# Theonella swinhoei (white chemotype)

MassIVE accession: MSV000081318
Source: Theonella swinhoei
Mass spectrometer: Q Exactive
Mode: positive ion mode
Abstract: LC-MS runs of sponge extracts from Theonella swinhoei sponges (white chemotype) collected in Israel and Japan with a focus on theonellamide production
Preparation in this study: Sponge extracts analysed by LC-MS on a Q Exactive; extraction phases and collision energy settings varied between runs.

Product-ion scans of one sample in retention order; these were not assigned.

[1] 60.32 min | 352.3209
| m/z | rel. int. |
|---|---|
| 95.0860 | 100 |
| 81.0705 | 86 |
| 109.1015 | 55 |
| 67.0549 | 47 |
| 69.0706 | 46 |
| 57.0707 | 42 |
| 83.0861 | 42 |
| 71.0862 | 36 |
| 97.1016 | 33 |
| 123.1170 | 27 |
| 130.1591 | 24 |
| 121.1013 | 20 |
| 107.0858 | 17 |
| 135.1169 | 16 |
| 55.0550 | 15 |
| 350.1862 | 14 |
| 93.0704 | 14 |
| 111.1171 | 12 |
| 137.1323 | 12 |
| 85.1017 | 11 |
| 133.1012 | 10 |
| 149.1325 | 10 |
| 147.1169 | 9 |
| 190.0397 | 9 |
| 161.1323 | 9 |
| 119.0858 | 9 |
| 74.0607 | 9 |
| 89.0603 | 8 |

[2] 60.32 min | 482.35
| m/z | rel. int. |
|---|---|
| 149.0233 | 100 |
| 167.0338 | 14 |
| 150.0265 | 10 |
| 253.1405 | 4 |

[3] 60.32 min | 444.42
| m/z | rel. int. |
|---|---|
| 359.0278 | 100 |
| 360.0283 | 32 |
| 167.0553 | 23 |
| 149.0447 | 14 |
| 225.0426 | 12 |
| 342.9965 | 11 |
| 135.1167 | 10 |
| 341.0162 | 8 |
| 311.1885 | 8 |
| 313.2043 | 8 |
| 149.1324 | 7 |
| 324.9857 | 7 |
| 123.1169 | 7 |
| 328.1794 | 5 |
| 137.1324 | 5 |
| 147.1166 | 5 |
| 191.1794 | 5 |
| 161.1322 | 4 |
| 331.2140 | 4 |
| 163.1480 | 4 |
| 133.1010 | 4 |
| 177.1636 | 4 |
| 175.1480 | 4 |
| 189.1635 | 3 |
| 129.0545 | 3 |

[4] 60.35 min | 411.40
| m/z | rel. int. |
|---|---|
| 301.1405 | 100 |
| 149.0232 | 29 |
| 189.0158 | 23 |
| 409.1832 | 18 |
| 150.0267 | 15 |
| 171.0050 | 15 |
| 149.1324 | 7 |
| 135.1169 | 6 |
| 123.1170 | 5 |
| 130.1589 | 5 |
| 121.1014 | 4 |
| 163.1483 | 4 |
| 191.1800 | 4 |
| 336.1853 | 4 |
| 137.1328 | 3 |

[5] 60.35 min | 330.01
| m/z | rel. int. |
|---|---|
| 98.9846 | 100 |
| 102.1281 | 11 |
| 174.9920 | 8 |
| 176.9890 | 6 |
| 95.0860 | 5 |
| 109.1015 | 3 |

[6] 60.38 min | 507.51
| m/z | rel. int. |
|---|---|
| 149.0232 | 100 |
| 505.3343 | 51 |
| 219.2104 | 46 |
| 149.1323 | 41 |
| 191.1793 | 39 |
| 163.1481 | 30 |
| 237.2210 | 27 |
| 229.2163 | 26 |
| 429.3163 | 24 |
| 153.1272 | 22 |
| 313.2040 | 20 |
| 431.2664 | 19 |
| 209.1898 | 18 |
| 167.0340 | 17 |
| 257.2462 | 16 |
| 150.0266 | 13 |
| 177.1638 | 13 |
| 331.2148 | 12 |
| 417.2507 | 11 |
| 429.2502 | 11 |
| 167.1430 | 10 |
| 433.2602 | 10 |
| 181.1588 | 10 |
| 220.2139 | 9 |
| 189.0051 | 9 |
| 161.1323 | 9 |
| 205.1952 | 8 |
| 199.0257 | 8 |

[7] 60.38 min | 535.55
| m/z | rel. int. |
|---|---|
| 299.0614 | 100 |
| 282.2789 | 91 |
| 219.2107 | 57 |
| 149.1324 | 43 |
| 163.1481 | 35 |
| 237.2209 | 35 |
| 413.2649 | 28 |
| 300.0618 | 24 |
| 281.2947 | 22 |
| 344.9764 | 20 |
| 153.1274 | 20 |
| 285.0094 | 19 |
| 149.0446 | 19 |
| 167.1430 | 18 |
| 355.0686 | 18 |
| 359.0264 | 17 |
| 299.3059 | 17 |
| 191.1793 | 16 |
| 167.0551 | 15 |
| 149.0232 | 14 |
| 175.1328 | 14 |
| 257.2477 | 14 |
| 177.1636 | 13 |
| 239.0946 | 13 |
| 220.2148 | 13 |
| 225.0428 | 12 |
| 415.0373 | 12 |
| 181.1588 | 11 |

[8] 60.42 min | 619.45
| m/z | rel. int. |
|---|---|
| 175.1330 | 100 |
| 338.3411 | 66 |
| 282.2785 | 66 |
| 284.2943 | 54 |
| 247.2418 | 39 |
| 306.2786 | 38 |
| 321.3149 | 37 |
| 233.1741 | 36 |
| 303.3044 | 35 |
| 265.2520 | 31 |
| 229.1409 | 29 |
| 294.2786 | 26 |
| 447.2919 | 23 |
| 563.3773 | 23 |
| 505.3332 | 23 |
| 227.2001 | 18 |
| 177.1636 | 18 |
| 219.2108 | 17 |
| 617.5244 | 16 |
| 339.3437 | 15 |
| 313.2739 | 15 |
| 283.2626 | 15 |
| 191.1793 | 15 |
| 389.2522 | 14 |
| 205.1952 | 11 |
| 227.1274 | 11 |
| 413.2672 | 11 |
| 228.1206 | 11 |

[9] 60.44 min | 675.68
| m/z | rel. int. |
|---|---|
| 338.3411 | 100 |
| 321.3146 | 60 |
| 303.3041 | 58 |
| 233.1744 | 33 |
| 339.3446 | 27 |
| 340.3563 | 21 |
| 322.3177 | 15 |
| 304.3078 | 13 |
| 283.2621 | 12 |
| 673.3387 | 11 |
| 563.3759 | 10 |
| 621.4166 | 10 |
| 255.2313 | 10 |
| 505.3340 | 10 |
| 447.2942 | 9 |
| 227.2002 | 9 |
| 191.1792 | 8 |
| 389.2511 | 8 |
| 291.2155 | 8 |
| 309.2779 | 7 |
| 521.3093 | 7 |
| 205.1948 | 7 |
| 637.3919 | 7 |
| 282.2785 | 7 |
| 247.2424 | 7 |
| 313.2728 | 7 |
| 463.2667 | 6 |
| 579.3475 | 6 |

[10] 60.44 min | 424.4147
| m/z | rel. int. |
|---|---|
| 81.0705 | 100 |
| 95.0860 | 99 |
| 57.0707 | 92 |
| 71.0862 | 88 |
| 109.1015 | 73 |
| 69.0706 | 67 |
| 121.1014 | 60 |
| 83.0861 | 57 |
| 59.0499 | 55 |
| 67.0549 | 54 |
| 97.1016 | 49 |
| 85.1017 | 46 |
| 133.1012 | 43 |
| 135.1169 | 41 |
| 89.0602 | 38 |
| 93.0704 | 38 |
| 107.0859 | 38 |
| 119.0857 | 37 |
| 123.1170 | 33 |
| 147.1167 | 30 |
| 149.0232 | 25 |
| 161.1323 | 25 |
| 149.1324 | 24 |
| 111.1170 | 22 |
| 105.0702 | 21 |
| 55.0550 | 21 |
| 91.0548 | 21 |
| 97.0653 | 19 |

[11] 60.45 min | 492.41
| m/z | rel. int. |
|---|---|
| 149.0233 | 100 |
| 207.1015 | 24 |
| 167.0339 | 15 |
| 149.1325 | 12 |
| 417.2502 | 9 |
| 219.2106 | 9 |
| 413.3228 | 7 |
| 163.1480 | 7 |
| 313.2026 | 6 |
| 205.1948 | 6 |
| 237.2211 | 6 |
| 165.0908 | 5 |
| 191.1791 | 5 |
| 210.1845 | 5 |
| 175.1328 | 5 |
| 137.1325 | 5 |
| 341.2343 | 4 |
| 353.1277 | 4 |
| 177.1639 | 4 |
| 153.1272 | 4 |
| 331.2115 | 4 |
| 189.0057 | 4 |
| 139.1117 | 4 |
| 208.1053 | 4 |
| 447.2938 | 4 |
| 167.1428 | 3 |
| 418.2519 | 3 |

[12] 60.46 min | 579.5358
| m/z | rel. int. |
|---|---|
| 59.0499 | 100 |
| 95.0861 | 41 |
| 57.0707 | 40 |
| 71.0863 | 40 |
| 81.0705 | 33 |
| 83.0861 | 24 |
| 85.1018 | 24 |
| 69.0706 | 23 |
| 109.1015 | 22 |
| 97.1017 | 21 |
| 57.0343 | 20 |
| 117.0912 | 17 |
| 67.0550 | 16 |
| 87.0446 | 16 |
| 115.0756 | 10 |
| 123.1171 | 10 |
| 55.0551 | 9 |
| 99.0808 | 8 |
| 121.1014 | 8 |
| 327.2889 | 8 |
| 111.1171 | 7 |
| 135.1168 | 6 |
| 97.0652 | 6 |
| 89.0603 | 5 |
| 107.0859 | 5 |
| 93.0704 | 5 |
| 137.1323 | 4 |
| 175.1329 | 4 |

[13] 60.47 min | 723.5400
| m/z | rel. int. |
|---|---|
| 474.4157 | 100 |
| 233.1744 | 58 |
| 495.2651 | 50 |
| 679.4593 | 40 |
| 621.4174 | 37 |
| 505.3339 | 37 |
| 563.3759 | 37 |
| 447.2924 | 34 |
| 551.3283 | 33 |
| 389.2503 | 26 |
| 475.4185 | 25 |
| 413.2659 | 23 |
| 496.2689 | 17 |
| 552.3320 | 16 |
| 721.4828 | 15 |
| 227.2001 | 15 |
| 291.2146 | 14 |
| 680.4614 | 13 |
| 579.3533 | 12 |
| 331.2105 | 10 |
| 622.4230 | 10 |
| 409.2679 | 10 |
| 309.2788 | 10 |
| 313.2002 | 9 |
| 234.1774 | 9 |
| 283.2628 | 9 |
| 438.2868 | 8 |
| 367.2690 | 8 |

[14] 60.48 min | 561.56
| m/z | rel. int. |
|---|---|
| 413.2657 | 100 |
| 301.1406 | 21 |
| 327.2888 | 6 |
| 219.2106 | 6 |
| 173.0785 | 6 |
| 175.1330 | 3 |
| 171.0992 | 3 |

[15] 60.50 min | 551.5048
| m/z | rel. int. |
|---|---|
| 59.0499 | 100 |
| 95.0861 | 74 |
| 57.0707 | 73 |
| 71.0863 | 63 |
| 81.0705 | 61 |
| 83.0861 | 48 |
| 109.1015 | 43 |
| 69.0706 | 41 |
| 85.1018 | 41 |
| 97.1016 | 35 |
| 67.0550 | 28 |
| 57.0344 | 21 |
| 123.1171 | 19 |
| 87.0446 | 18 |
| 117.0913 | 17 |
| 55.0551 | 17 |
| 121.1014 | 16 |
| 135.1169 | 15 |
| 111.1171 | 14 |
| 89.0603 | 12 |
| 99.0810 | 11 |
| 149.1326 | 10 |
| 93.0705 | 9 |
| 115.0757 | 9 |
| 107.0858 | 9 |
| 137.1325 | 9 |
| 130.1591 | 8 |
| 97.0653 | 7 |

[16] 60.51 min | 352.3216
| m/z | rel. int. |
|---|---|
| 95.0860 | 100 |
| 81.0705 | 95 |
| 109.1015 | 60 |
| 57.0707 | 50 |
| 67.0550 | 50 |
| 69.0706 | 48 |
| 71.0863 | 46 |
| 83.0861 | 46 |
| 97.1016 | 31 |
| 123.1170 | 30 |
| 121.1014 | 23 |
| 135.1168 | 19 |
| 85.1017 | 18 |
| 93.0704 | 17 |
| 130.1591 | 16 |
| 107.0858 | 15 |
| 55.0551 | 14 |
| 137.1324 | 13 |
| 89.0603 | 12 |
| 149.1325 | 12 |
| 350.1865 | 12 |
| 111.1171 | 11 |
| 133.1012 | 11 |
| 161.1324 | 9 |
| 119.0858 | 9 |
| 147.1167 | 9 |
| 79.0548 | 8 |
| 141.1274 | 8 |

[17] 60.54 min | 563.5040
| m/z | rel. int. |
|---|---|
| 59.0499 | 100 |
| 95.0860 | 49 |
| 81.0705 | 45 |
| 57.0707 | 38 |
| 83.0861 | 37 |
| 69.0706 | 32 |
| 71.0863 | 32 |
| 97.1017 | 29 |
| 109.1015 | 29 |
| 89.0603 | 24 |
| 87.0446 | 20 |
| 67.0550 | 19 |
| 121.1014 | 19 |
| 85.1018 | 18 |
| 135.1169 | 17 |
| 57.0343 | 17 |
| 413.2661 | 16 |
| 123.1170 | 13 |
| 117.0912 | 13 |
| 97.0652 | 12 |
| 107.0859 | 12 |
| 111.1171 | 12 |
| 282.2785 | 12 |
| 55.0551 | 12 |
| 301.1406 | 11 |
| 93.0704 | 10 |
| 67.0162 | 10 |
| 149.1324 | 10 |

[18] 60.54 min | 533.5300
| m/z | rel. int. |
|---|---|
| 413.2648 | 100 |
| 219.2104 | 55 |
| 149.1324 | 35 |
| 237.2209 | 33 |
| 414.2689 | 30 |
| 301.1406 | 26 |
| 163.1479 | 24 |
| 531.3823 | 19 |
| 153.1272 | 17 |
| 191.1791 | 16 |
| 167.1429 | 11 |
| 353.1264 | 10 |
| 177.1637 | 10 |
| 175.1327 | 9 |
| 181.1582 | 9 |
| 207.1015 | 8 |
| 209.1899 | 8 |
| 299.0612 | 8 |
| 280.2624 | 8 |
| 157.1222 | 8 |
| 147.1167 | 7 |
| 415.2738 | 7 |
| 341.2343 | 6 |
| 239.0944 | 6 |
| 220.2141 | 6 |
| 302.1439 | 6 |
| 257.2474 | 6 |
| 217.1949 | 5 |

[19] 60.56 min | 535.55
| m/z | rel. int. |
|---|---|
| 282.2787 | 100 |
| 299.0613 | 82 |
| 219.2106 | 66 |
| 149.1324 | 43 |
| 237.2210 | 35 |
| 163.1480 | 34 |
| 281.2950 | 24 |
| 413.2653 | 22 |
| 299.3057 | 21 |
| 285.0095 | 20 |
| 191.1793 | 18 |
| 280.2631 | 16 |
| 153.1274 | 16 |
| 257.2474 | 16 |
| 355.0688 | 15 |
| 344.9762 | 15 |
| 167.1430 | 15 |
| 300.0616 | 15 |
| 220.2143 | 15 |
| 175.1327 | 14 |
| 177.1637 | 13 |
| 149.0446 | 12 |
| 239.0950 | 12 |
| 359.0290 | 11 |
| 167.0554 | 11 |
| 414.2690 | 10 |
| 181.1588 | 10 |
| 157.1225 | 10 |

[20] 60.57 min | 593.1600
| m/z | rel. int. |
|---|---|
| 285.0092 | 100 |
| 310.3093 | 76 |
| 355.0694 | 70 |
| 299.0614 | 54 |
| 175.1330 | 36 |
| 239.0947 | 32 |
| 313.2732 | 32 |
| 294.2789 | 29 |
| 591.4944 | 28 |
| 280.2634 | 28 |
| 356.0698 | 25 |
| 286.0098 | 24 |
| 339.2887 | 18 |
| 309.3267 | 17 |
| 233.1744 | 17 |
| 327.3356 | 16 |
| 577.5178 | 16 |
| 325.2732 | 16 |
| 256.2628 | 15 |
| 311.3157 | 15 |
| 327.2888 | 13 |
| 268.9780 | 13 |
| 219.2104 | 13 |
| 353.1272 | 13 |
| 264.2684 | 13 |
| 418.9941 | 11 |
| 287.0074 | 11 |
| 357.0686 | 11 |

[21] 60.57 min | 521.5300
| m/z | rel. int. |
|---|---|
| 299.0614 | 100 |
| 300.0616 | 41 |
| 301.0590 | 30 |
| 344.9755 | 21 |
| 167.0553 | 20 |
| 219.2106 | 19 |
| 149.0233 | 18 |
| 425.8273 | 18 |
| 149.0446 | 18 |
| 225.0425 | 17 |
| 149.1325 | 16 |
| 191.1794 | 15 |
| 481.8168 | 13 |
| 243.2317 | 12 |
| 407.8173 | 12 |
| 359.0273 | 12 |
| 205.1954 | 12 |
| 175.1330 | 12 |
| 345.9763 | 11 |
| 346.9734 | 11 |
| 413.2657 | 10 |
| 163.1479 | 10 |
| 227.2000 | 10 |
| 223.0638 | 9 |
| 177.1118 | 8 |
| 153.1272 | 8 |
| 209.1899 | 8 |
| 235.9770 | 8 |

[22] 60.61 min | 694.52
| m/z | rel. int. |
|---|---|
| 413.2657 | 100 |
| 311.2939 | 77 |
| 233.1744 | 51 |
| 309.2782 | 32 |
| 414.2691 | 30 |
| 692.5298 | 30 |
| 495.2656 | 26 |
| 301.1407 | 23 |
| 264.2683 | 17 |
| 227.2003 | 16 |
| 679.4598 | 16 |
| 551.3283 | 15 |
| 621.4166 | 14 |
| 505.3343 | 14 |
| 563.3784 | 14 |
| 292.2993 | 14 |
| 447.2936 | 13 |
| 389.2512 | 12 |
| 496.2693 | 12 |
| 291.2159 | 12 |
| 283.2626 | 9 |
| 552.3322 | 9 |
| 255.2328 | 9 |
| 367.2689 | 9 |
| 676.6970 | 9 |
| 278.2840 | 9 |
| 363.2888 | 8 |
| 338.3419 | 8 |

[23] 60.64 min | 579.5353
| m/z | rel. int. |
|---|---|
| 59.0500 | 100 |
| 57.0707 | 36 |
| 95.0860 | 32 |
| 71.0863 | 31 |
| 81.0705 | 29 |
| 83.0862 | 23 |
| 57.0343 | 21 |
| 85.1017 | 21 |
| 69.0706 | 19 |
| 109.1016 | 18 |
| 117.0913 | 18 |
| 97.1017 | 18 |
| 87.0446 | 15 |
| 67.0550 | 11 |
| 123.1170 | 9 |
| 115.0756 | 9 |
| 99.0809 | 8 |
| 121.1014 | 8 |
| 327.2897 | 7 |
| 55.0550 | 7 |
| 111.1171 | 6 |
| 135.1168 | 6 |
| 89.0602 | 5 |
| 97.0653 | 5 |
| 107.0859 | 4 |
| 93.0704 | 4 |
| 149.1326 | 4 |
| 175.1330 | 4 |

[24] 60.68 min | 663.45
| m/z | rel. int. |
|---|---|
| 495.2657 | 100 |
| 496.2687 | 36 |
| 551.3288 | 27 |
| 439.2031 | 26 |
| 552.3322 | 12 |
| 440.2064 | 8 |
| 233.1745 | 7 |
| 621.4166 | 6 |
| 497.2723 | 5 |
| 447.2925 | 5 |
| 663.4526 | 5 |
| 227.2001 | 5 |
| 383.1396 | 4 |
| 505.3340 | 4 |
| 563.3774 | 4 |
| 607.3917 | 4 |

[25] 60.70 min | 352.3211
| m/z | rel. int. |
|---|---|
| 57.0707 | 100 |
| 71.0863 | 94 |
| 81.0705 | 89 |
| 95.0860 | 89 |
| 109.1015 | 54 |
| 67.0550 | 48 |
| 85.1018 | 48 |
| 69.0706 | 44 |
| 83.0861 | 43 |
| 97.1017 | 30 |
| 123.1170 | 26 |
| 121.1014 | 21 |
| 130.1591 | 20 |
| 135.1169 | 17 |
| 107.0859 | 16 |
| 55.0551 | 15 |
| 93.0704 | 15 |
| 350.1864 | 12 |
| 111.1172 | 12 |
| 89.0603 | 11 |
| 133.1013 | 11 |
| 149.1324 | 11 |
| 137.1325 | 9 |
| 161.1325 | 9 |
| 147.1168 | 9 |
| 119.0858 | 8 |
| 141.1273 | 7 |
| 74.0607 | 7 |

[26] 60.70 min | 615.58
| m/z | rel. int. |
|---|---|
| 579.5345 | 100 |
| 313.2733 | 85 |
| 341.3046 | 72 |
| 580.5380 | 52 |
| 314.2767 | 23 |
| 342.3080 | 21 |
| 175.1331 | 16 |
| 613.3400 | 14 |
| 581.5414 | 14 |
| 239.2366 | 13 |
| 327.2891 | 10 |
| 551.5032 | 9 |
| 267.2681 | 8 |
| 283.2627 | 8 |
| 612.9148 | 7 |
| 233.1747 | 7 |
| 613.4210 | 7 |
| 227.1999 | 5 |
| 552.5075 | 4 |
| 328.2925 | 4 |
| 255.2327 | 3 |
| 578.5223 | 3 |
| 315.2786 | 3 |
| 309.2786 | 3 |
| 613.9147 | 3 |
| 325.2726 | 3 |

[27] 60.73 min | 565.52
| m/z | rel. int. |
|---|---|
| 413.2657 | 100 |
| 414.2692 | 42 |
| 301.1409 | 29 |
| 282.2784 | 29 |
| 310.3096 | 29 |
| 563.3778 | 15 |
| 173.0788 | 14 |
| 425.8272 | 12 |
| 481.8158 | 11 |
| 313.2728 | 10 |
| 565.5214 | 9 |
| 415.2718 | 9 |
| 219.2106 | 9 |
| 175.1330 | 9 |
| 311.2591 | 8 |
| 407.8179 | 8 |
| 309.3266 | 7 |
| 283.2849 | 7 |
| 302.1445 | 6 |
| 281.2944 | 6 |
| 311.3163 | 5 |
| 237.2208 | 5 |
| 227.2001 | 5 |
| 482.8168 | 5 |
| 233.1745 | 5 |
| 163.1481 | 5 |
| 299.3045 | 5 |
| 563.5045 | 5 |

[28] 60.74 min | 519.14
| m/z | rel. int. |
|---|---|
| 299.0612 | 100 |
| 344.9755 | 28 |
| 300.0620 | 25 |
| 413.2648 | 21 |
| 149.0447 | 20 |
| 167.0554 | 15 |
| 517.3731 | 14 |
| 177.1123 | 14 |
| 301.0584 | 13 |
| 149.1325 | 13 |
| 175.1329 | 12 |
| 359.0280 | 10 |
| 281.0510 | 10 |
| 345.9768 | 10 |
| 239.0948 | 10 |
| 225.0422 | 9 |
| 205.1950 | 9 |
| 313.2044 | 7 |
| 223.0636 | 7 |
| 219.2112 | 7 |
| 163.1481 | 7 |
| 414.2675 | 6 |
| 157.1223 | 5 |
| 301.1400 | 5 |
| 293.9927 | 5 |
| 153.1274 | 5 |
| 311.1885 | 5 |
| 149.0236 | 5 |

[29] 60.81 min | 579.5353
| m/z | rel. int. |
|---|---|
| 59.0499 | 100 |
| 57.0707 | 38 |
| 71.0863 | 36 |
| 95.0860 | 35 |
| 81.0705 | 28 |
| 85.1018 | 23 |
| 83.0861 | 23 |
| 69.0706 | 22 |
| 109.1015 | 20 |
| 97.1016 | 18 |
| 57.0343 | 17 |
| 117.0912 | 16 |
| 87.0446 | 15 |
| 67.0550 | 14 |
| 123.1170 | 10 |
| 115.0756 | 10 |
| 99.0809 | 9 |
| 55.0551 | 7 |
| 121.1015 | 7 |
| 111.1171 | 6 |
| 89.0603 | 6 |
| 135.1169 | 6 |
| 97.0652 | 6 |
| 93.0704 | 4 |
| 149.1323 | 4 |
| 137.1326 | 4 |
| 107.0858 | 4 |
| 175.1333 | 4 |

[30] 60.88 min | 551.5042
| m/z | rel. int. |
|---|---|
| 59.0500 | 100 |
| 57.0707 | 42 |
| 71.0863 | 40 |
| 95.0861 | 35 |
| 69.0706 | 30 |
| 81.0705 | 29 |
| 83.0861 | 29 |
| 97.1017 | 24 |
| 85.1018 | 24 |
| 57.0343 | 21 |
| 109.1015 | 21 |
| 87.0447 | 15 |
| 117.0914 | 15 |
| 67.0551 | 12 |
| 135.1169 | 11 |
| 89.0602 | 11 |
| 121.1015 | 11 |
| 55.0551 | 10 |
| 123.1171 | 9 |
| 111.1172 | 9 |
| 99.0809 | 8 |
| 149.1324 | 8 |
| 115.0757 | 8 |
| 97.0653 | 7 |
| 107.0860 | 6 |
| 93.0705 | 6 |
| 137.1326 | 5 |
| 219.2114 | 4 |

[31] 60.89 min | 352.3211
| m/z | rel. int. |
|---|---|
| 95.0861 | 100 |
| 81.0705 | 93 |
| 57.0707 | 82 |
| 71.0863 | 71 |
| 109.1015 | 55 |
| 69.0706 | 51 |
| 67.0550 | 47 |
| 83.0861 | 45 |
| 85.1018 | 36 |
| 97.1017 | 32 |
| 123.1171 | 30 |
| 121.1014 | 24 |
| 107.0859 | 19 |
| 135.1169 | 19 |
| 93.0704 | 16 |
| 55.0551 | 14 |
| 137.1326 | 13 |
| 111.1171 | 13 |
| 89.0602 | 13 |
| 350.1863 | 13 |
| 149.1327 | 12 |
| 130.1592 | 11 |
| 133.1013 | 11 |
| 147.1170 | 10 |
| 119.0858 | 9 |
| 97.0653 | 9 |
| 161.1323 | 9 |
| 79.0549 | 8 |

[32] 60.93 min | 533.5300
| m/z | rel. int. |
|---|---|
| 413.2654 | 100 |
| 219.2106 | 49 |
| 414.2691 | 36 |
| 149.1324 | 30 |
| 301.1405 | 27 |
| 237.2209 | 27 |
| 163.1480 | 22 |
| 191.1794 | 12 |
| 153.1274 | 12 |
| 175.1330 | 12 |
| 167.1431 | 11 |
| 531.3909 | 10 |
| 157.1222 | 10 |
| 177.1637 | 9 |
| 313.2039 | 8 |
| 181.1586 | 7 |
| 353.1264 | 7 |
| 311.1900 | 6 |
| 220.2137 | 5 |
| 302.1441 | 5 |
| 341.2356 | 5 |
| 415.2744 | 5 |
| 299.0632 | 5 |
| 207.1013 | 5 |
| 426.7974 | 5 |
| 285.0094 | 5 |
| 233.1727 | 5 |
| 209.1901 | 5 |

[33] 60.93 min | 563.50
| m/z | rel. int. |
|---|---|
| 413.2658 | 100 |
| 414.2690 | 31 |
| 301.1407 | 22 |
| 282.2788 | 16 |
| 310.3100 | 15 |
| 173.0785 | 9 |
| 302.1439 | 5 |
| 415.2722 | 5 |
| 219.2106 | 4 |
| 309.3260 | 4 |
| 281.2953 | 4 |
| 563.5035 | 3 |
| 189.0161 | 3 |

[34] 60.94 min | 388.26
| m/z | rel. int. |
|---|---|
| 129.0547 | 100 |
| 111.0444 | 53 |
| 147.0651 | 35 |
| 285.0093 | 24 |
| 133.0860 | 24 |
| 355.0695 | 23 |
| 299.0613 | 11 |
| 356.0698 | 8 |
| 223.0634 | 8 |
| 225.0427 | 7 |
| 130.0580 | 7 |
| 177.1121 | 6 |
| 286.0097 | 6 |
| 357.0675 | 6 |
| 287.0071 | 4 |
| 112.0477 | 4 |
| 167.0555 | 3 |
| 313.2043 | 3 |
| 149.0231 | 3 |

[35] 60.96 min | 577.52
| m/z | rel. int. |
|---|---|
| 175.1331 | 100 |
| 413.2652 | 100 |
| 577.5235 | 56 |
| 219.2106 | 49 |
| 237.2210 | 48 |
| 325.2731 | 46 |
| 163.1478 | 44 |
| 233.1737 | 42 |
| 353.1269 | 40 |
| 177.1637 | 34 |
| 575.4073 | 31 |
| 227.2002 | 28 |
| 495.8307 | 26 |
| 205.1949 | 25 |
| 239.2368 | 22 |
| 191.1794 | 21 |
| 313.2729 | 20 |
| 477.8215 | 19 |
| 233.2258 | 18 |
| 247.2414 | 18 |
| 165.1637 | 18 |
| 167.1427 | 18 |
| 335.1155 | 17 |
| 561.4870 | 17 |
| 301.1390 | 17 |
| 251.2366 | 15 |
| 339.2181 | 15 |
| 209.1896 | 15 |

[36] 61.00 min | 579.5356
| m/z | rel. int. |
|---|---|
| 59.0499 | 100 |
| 57.0707 | 44 |
| 95.0860 | 40 |
| 71.0862 | 39 |
| 81.0704 | 36 |
| 83.0861 | 30 |
| 69.0706 | 28 |
| 85.1017 | 23 |
| 109.1015 | 23 |
| 97.1016 | 23 |
| 57.0343 | 21 |
| 117.0912 | 20 |
| 67.0550 | 15 |
| 87.0446 | 15 |
| 123.1170 | 12 |
| 121.1013 | 10 |
| 55.0551 | 9 |
| 115.0756 | 9 |
| 89.0603 | 9 |
| 111.1172 | 9 |
| 99.0808 | 8 |
| 135.1168 | 6 |
| 93.0706 | 5 |
| 149.1324 | 5 |
| 97.0652 | 4 |
| 74.0607 | 4 |
| 137.1324 | 4 |
| 163.1476 | 4 |

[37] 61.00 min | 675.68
| m/z | rel. int. |
|---|---|
| 338.3412 | 100 |
| 303.3040 | 59 |
| 321.3145 | 58 |
| 339.3448 | 25 |
| 647.4579 | 25 |
| 340.3566 | 23 |
| 233.1743 | 21 |
| 673.3389 | 19 |
| 648.4610 | 15 |
| 304.3071 | 14 |
| 322.3179 | 14 |
| 283.2610 | 10 |
| 191.1793 | 7 |
| 549.3122 | 7 |
| 268.2630 | 7 |
| 282.2776 | 6 |
| 227.1999 | 6 |
| 205.1952 | 6 |
| 255.2307 | 6 |
| 505.3344 | 6 |
| 313.2768 | 6 |
| 447.2922 | 6 |
| 219.2100 | 6 |
| 254.2475 | 5 |
| 247.2418 | 5 |
| 212.2005 | 5 |
| 291.2149 | 5 |
| 240.2323 | 5 |

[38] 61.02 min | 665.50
| m/z | rel. int. |
|---|---|
| 495.2654 | 100 |
| 496.2686 | 48 |
| 439.2028 | 31 |
| 551.3286 | 26 |
| 552.3321 | 14 |
| 233.1741 | 12 |
| 440.2064 | 12 |
| 311.2937 | 12 |
| 497.2716 | 9 |
| 505.3338 | 9 |
| 359.0280 | 9 |
| 447.2922 | 9 |
| 621.4178 | 8 |
| 563.3765 | 7 |
| 383.1397 | 7 |
| 283.2616 | 7 |
| 227.2003 | 6 |
| 389.2500 | 6 |
| 309.2787 | 6 |
| 259.2415 | 6 |
| 363.2881 | 5 |
| 663.4515 | 4 |
| 327.0777 | 4 |
| 294.2788 | 4 |
| 553.3341 | 4 |
| 361.2733 | 3 |
| 383.3299 | 3 |
| 306.2791 | 3 |

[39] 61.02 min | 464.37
| m/z | rel. int. |
|---|---|
| 149.0233 | 100 |
| 359.0274 | 32 |
| 389.2170 | 22 |
| 385.2921 | 20 |
| 313.2028 | 17 |
| 360.0283 | 13 |
| 361.0261 | 12 |
| 133.0858 | 12 |
| 167.0339 | 12 |
| 331.2143 | 11 |
| 135.1168 | 11 |
| 328.1814 | 10 |
| 149.1323 | 10 |
| 299.0619 | 9 |
| 223.0636 | 8 |
| 225.0427 | 7 |
| 165.0910 | 7 |
| 163.1479 | 6 |
| 314.2074 | 6 |
| 174.9900 | 6 |
| 209.0833 | 6 |
| 219.2104 | 6 |
| 390.2210 | 6 |
| 189.0056 | 6 |
| 167.0553 | 5 |
| 191.1792 | 5 |
| 150.0266 | 5 |
| 205.1950 | 5 |

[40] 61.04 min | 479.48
| m/z | rel. int. |
|---|---|
| 149.0233 | 100 |
| 167.0338 | 15 |
| 150.0265 | 7 |
| 135.1169 | 5 |
| 219.2108 | 5 |
| 389.2197 | 4 |
| 149.1323 | 4 |
| 191.1793 | 4 |
| 163.1478 | 3 |

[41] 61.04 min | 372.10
| m/z | rel. int. |
|---|---|
| 285.0091 | 100 |
| 129.0546 | 82 |
| 111.0443 | 64 |
| 286.0094 | 29 |
| 287.0067 | 19 |
| 355.0692 | 18 |
| 147.0650 | 16 |
| 268.9775 | 13 |
| 268.2630 | 11 |
| 299.0611 | 9 |
| 356.0701 | 7 |
| 343.0805 | 7 |
| 130.0580 | 7 |
| 357.0682 | 5 |
| 112.0476 | 5 |
| 358.1042 | 4 |
| 133.0860 | 4 |
| 266.9978 | 3 |
| 167.0553 | 3 |
| 269.9781 | 3 |

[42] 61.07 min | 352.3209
| m/z | rel. int. |
|---|---|
| 95.0860 | 100 |
| 81.0705 | 97 |
| 109.1015 | 55 |
| 57.0707 | 52 |
| 67.0549 | 52 |
| 69.0706 | 47 |
| 71.0862 | 47 |
| 83.0861 | 46 |
| 97.1016 | 32 |
| 123.1170 | 30 |
| 121.1014 | 23 |
| 135.1169 | 18 |
| 130.1591 | 18 |
| 107.0858 | 17 |
| 350.1866 | 17 |
| 93.0704 | 17 |
| 85.1017 | 16 |
| 55.0550 | 14 |
| 74.0607 | 14 |
| 111.1170 | 13 |
| 133.1012 | 13 |
| 149.1326 | 12 |
| 137.1324 | 11 |
| 161.1323 | 10 |
| 89.0603 | 9 |
| 119.0858 | 9 |
| 147.1169 | 9 |
| 190.0395 | 9 |

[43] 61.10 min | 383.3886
| m/z | rel. int. |
|---|---|
| 57.0707 | 100 |
| 71.0863 | 90 |
| 85.1017 | 51 |
| 95.0860 | 43 |
| 81.0705 | 42 |
| 69.0706 | 40 |
| 83.0861 | 36 |
| 109.1015 | 28 |
| 97.1017 | 24 |
| 89.0603 | 24 |
| 135.1169 | 21 |
| 67.0549 | 19 |
| 121.1014 | 18 |
| 107.0859 | 17 |
| 101.0601 | 16 |
| 55.0551 | 16 |
| 149.1324 | 15 |
| 103.0757 | 14 |
| 93.0704 | 13 |
| 123.1171 | 13 |
| 97.0653 | 12 |
| 74.0607 | 11 |
| 59.0500 | 11 |
| 111.1171 | 11 |
| 102.1281 | 10 |
| 163.1481 | 10 |
| 111.0444 | 9 |
| 130.1592 | 9 |

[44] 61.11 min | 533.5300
| m/z | rel. int. |
|---|---|
| 413.2654 | 100 |
| 219.2106 | 49 |
| 414.2687 | 32 |
| 149.1325 | 29 |
| 301.1407 | 27 |
| 237.2211 | 25 |
| 163.1481 | 21 |
| 531.3793 | 13 |
| 191.1794 | 13 |
| 175.1330 | 12 |
| 153.1274 | 12 |
| 167.1431 | 10 |
| 177.1637 | 10 |
| 157.1223 | 8 |
| 313.2043 | 8 |
| 181.1586 | 8 |
| 341.2359 | 7 |
| 415.2756 | 6 |
| 207.1012 | 6 |
| 209.1900 | 5 |
| 299.0610 | 5 |
| 147.1167 | 5 |
| 311.1893 | 5 |
| 459.2984 | 5 |
| 302.1443 | 5 |
| 233.1731 | 5 |
| 220.2138 | 5 |
| 353.1271 | 5 |

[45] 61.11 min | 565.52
| m/z | rel. int. |
|---|---|
| 310.3094 | 100 |
| 282.2784 | 98 |
| 413.2658 | 59 |
| 309.3262 | 26 |
| 414.2690 | 25 |
| 281.2950 | 24 |
| 311.3130 | 24 |
| 283.2822 | 20 |
| 299.3054 | 18 |
| 327.3365 | 17 |
| 301.1407 | 16 |
| 173.0785 | 6 |
| 563.3765 | 5 |
| 415.2722 | 5 |
| 481.8170 | 5 |
| 425.8272 | 4 |
| 328.3399 | 4 |
| 300.3089 | 4 |
| 302.1437 | 4 |

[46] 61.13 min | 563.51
| m/z | rel. int. |
|---|---|
| 413.2655 | 100 |
| 310.3098 | 98 |
| 282.2786 | 96 |
| 414.2686 | 32 |
| 281.2947 | 26 |
| 309.3259 | 25 |
| 301.1406 | 23 |
| 327.3362 | 19 |
| 299.3054 | 19 |
| 173.0782 | 7 |
| 415.2736 | 6 |
| 172.0941 | 5 |
| 302.1428 | 5 |
| 563.5057 | 4 |
| 189.0160 | 3 |

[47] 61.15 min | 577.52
| m/z | rel. int. |
|---|---|
| 413.2646 | 100 |
| 175.1330 | 59 |
| 219.2104 | 36 |
| 233.1742 | 30 |
| 577.5237 | 30 |
| 163.1481 | 25 |
| 237.2209 | 23 |
| 575.4170 | 23 |
| 301.1405 | 20 |
| 177.1638 | 17 |
| 325.2730 | 16 |
| 313.2718 | 16 |
| 353.1255 | 16 |
| 167.1429 | 15 |
| 239.2363 | 14 |
| 191.1794 | 14 |
| 205.1950 | 14 |
| 495.8322 | 13 |
| 227.2003 | 12 |
| 477.8206 | 11 |
| 311.2576 | 11 |
| 335.1157 | 10 |
| 313.2048 | 10 |
| 181.1587 | 9 |
| 243.2316 | 9 |
| 247.2412 | 9 |
| 414.2704 | 9 |
| 220.2144 | 9 |

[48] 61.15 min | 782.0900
| m/z | rel. int. |
|---|---|
| 393.2969 | 100 |
| 413.2655 | 50 |
| 394.3003 | 10 |
| 233.1743 | 9 |
| 737.5008 | 9 |
| 301.1408 | 8 |
| 621.4178 | 8 |
| 679.4595 | 8 |
| 447.2922 | 7 |
| 563.3762 | 7 |
| 505.3334 | 7 |
| 414.2690 | 6 |
| 389.2502 | 6 |
| 227.2002 | 5 |
| 509.4562 | 5 |
| 523.4723 | 3 |
| 255.2310 | 3 |

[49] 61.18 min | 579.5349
| m/z | rel. int. |
|---|---|
| 59.0499 | 100 |
| 57.0707 | 37 |
| 71.0863 | 36 |
| 95.0860 | 34 |
| 81.0705 | 30 |
| 83.0861 | 25 |
| 69.0706 | 23 |
| 85.1017 | 21 |
| 97.1017 | 20 |
| 57.0343 | 20 |
| 109.1015 | 19 |
| 117.0912 | 18 |
| 87.0447 | 16 |
| 67.0550 | 12 |
| 115.0757 | 10 |
| 123.1170 | 10 |
| 99.0809 | 9 |
| 55.0551 | 9 |
| 135.1169 | 8 |
| 121.1013 | 8 |
| 111.1171 | 7 |
| 89.0602 | 7 |
| 97.0653 | 6 |
| 149.1324 | 5 |
| 107.0859 | 5 |
| 93.0703 | 4 |
| 74.0607 | 4 |
| 137.1322 | 4 |

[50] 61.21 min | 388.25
| m/z | rel. int. |
|---|---|
| 129.0547 | 100 |
| 111.0444 | 57 |
| 285.0093 | 49 |
| 355.0695 | 46 |
| 147.0651 | 36 |
| 133.0860 | 25 |
| 299.0612 | 20 |
| 223.0635 | 18 |
| 356.0699 | 17 |
| 225.0427 | 15 |
| 286.0097 | 13 |
| 357.0678 | 11 |
| 167.0553 | 8 |
| 287.0067 | 8 |
| 130.0580 | 7 |
| 177.1121 | 7 |
| 268.9779 | 6 |
| 300.0619 | 6 |
| 149.0232 | 5 |
| 112.0477 | 4 |
| 313.2030 | 4 |
| 224.0642 | 3 |

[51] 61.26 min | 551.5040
| m/z | rel. int. |
|---|---|
| 59.0500 | 100 |
| 57.0707 | 33 |
| 71.0863 | 32 |
| 95.0861 | 25 |
| 81.0705 | 23 |
| 83.0861 | 22 |
| 69.0706 | 21 |
| 85.1018 | 19 |
| 57.0343 | 18 |
| 97.1017 | 17 |
| 87.0447 | 16 |
| 109.1015 | 14 |
| 117.0913 | 14 |
| 89.0603 | 12 |
| 67.0550 | 10 |
| 115.0757 | 9 |
| 135.1169 | 9 |
| 121.1014 | 8 |
| 97.0653 | 8 |
| 99.0808 | 8 |
| 55.0551 | 7 |
| 111.1172 | 7 |
| 123.1172 | 7 |
| 93.0705 | 6 |
| 149.1326 | 6 |
| 163.1479 | 5 |
| 107.0859 | 5 |
| 111.0807 | 4 |
